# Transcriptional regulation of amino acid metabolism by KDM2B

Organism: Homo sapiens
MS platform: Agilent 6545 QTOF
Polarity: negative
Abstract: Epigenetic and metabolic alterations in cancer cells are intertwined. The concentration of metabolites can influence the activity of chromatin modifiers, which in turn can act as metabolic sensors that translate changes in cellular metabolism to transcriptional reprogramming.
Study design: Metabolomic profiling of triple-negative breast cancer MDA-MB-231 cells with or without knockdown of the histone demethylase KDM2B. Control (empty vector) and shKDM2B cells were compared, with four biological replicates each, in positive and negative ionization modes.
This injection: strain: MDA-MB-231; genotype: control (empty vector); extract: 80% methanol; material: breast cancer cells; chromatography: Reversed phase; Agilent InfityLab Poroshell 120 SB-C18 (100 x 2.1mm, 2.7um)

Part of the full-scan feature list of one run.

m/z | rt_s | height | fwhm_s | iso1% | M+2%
491.3867 | 1096 | 8.9e4 | 9 | 52 | 42
571.4188 | 1096 | 8.4e4 | 38 | 44 | -
443.2803 | 1096 | 7.9e4 | 6 | 21 | -
612.4319 | 1096 | 6.3e4 | 21 | - | -
126.8797 | 1096 | 5.8e4 | 17 | - | -
442.2842 | 1096 | 5.7e4 | 6 | - | -
172.8668 | 1096 | 5.3e4 | 39 | - | -
405.2652 | 1096 | 4.6e4 | 3 | - | -
487.2873 | 1096 | 4.2e4 | 5 | - | -
657.4366 | 1096 | 3.7e4 | 15 | - | -
381.2313 | 1097 | 1.6e5 | 7 | 21 | -
429.1945 | 1097 | 1.1e5 | 7 | 29 | 38
329.2693 | 1097 | 7.9e4 | 8 | 24 | -
191.8595 | 1097 | 6.7e4 | 6 | - | -
128.8767 | 1097 | 4.0e4 | 51 | - | -
549.0173 | 1097 | 3.8e4 | 61 | - | -
345.2818 | 1098 | 8.5e4 | 5 | - | -
480.3092 | 1098 | 4.6e4 | 5 | - | -
253.0101 | 1098 | 4.3e4 | 17 | - | -
200.9971 | 1098 | 4.1e4 | 9 | - | -
485.0054 | 1098 | 3.6e4 | 4 | - | -
301.0120 | 1098 | 7.6e4 | 135 | - | -
613.4289 | 1098 | 7.0e4 | 43 | - | -
315.0272 | 1098 | 5.4e4 | 86 | - | -
273.1272 | 1099 | 4.9e4 | 5 | - | -
397.0298 | 1099 | 4.2e4 | 45 | - | -
152.9958 | 1101 | 6.4e4 | 121 | - | -
447.0272 | 1101 | 5.7e4 | 96 | - | -
451.0029 | 1101 | 5.5e4 | 8 | - | -
403.0211 | 1101 | 4.1e4 | 7 | - | -
363.0278 | 1101 | 3.9e4 | 10 | - | -
445.0318 | 1101 | 3.8e4 | 24 | - | -
269.0061 | 1102 | 5.9e4 | 106 | - | -
103.9187 | 1102 | 5.2e4 | 17 | - | -
283.0004 | 1102 | 4.6e4 | 158 | - | -
413.0246 | 1102 | 4.3e4 | 89 | - | -
524.2995 | 1102 | 3.9e4 | 6 | - | -
173.0270 | 1103 | 1.4e5 | 5 | - | -
463.0225 | 1103 | 4.8e4 | 76 | - | -
351.0088 | 1104 | 9.3e4 | 183 | - | -
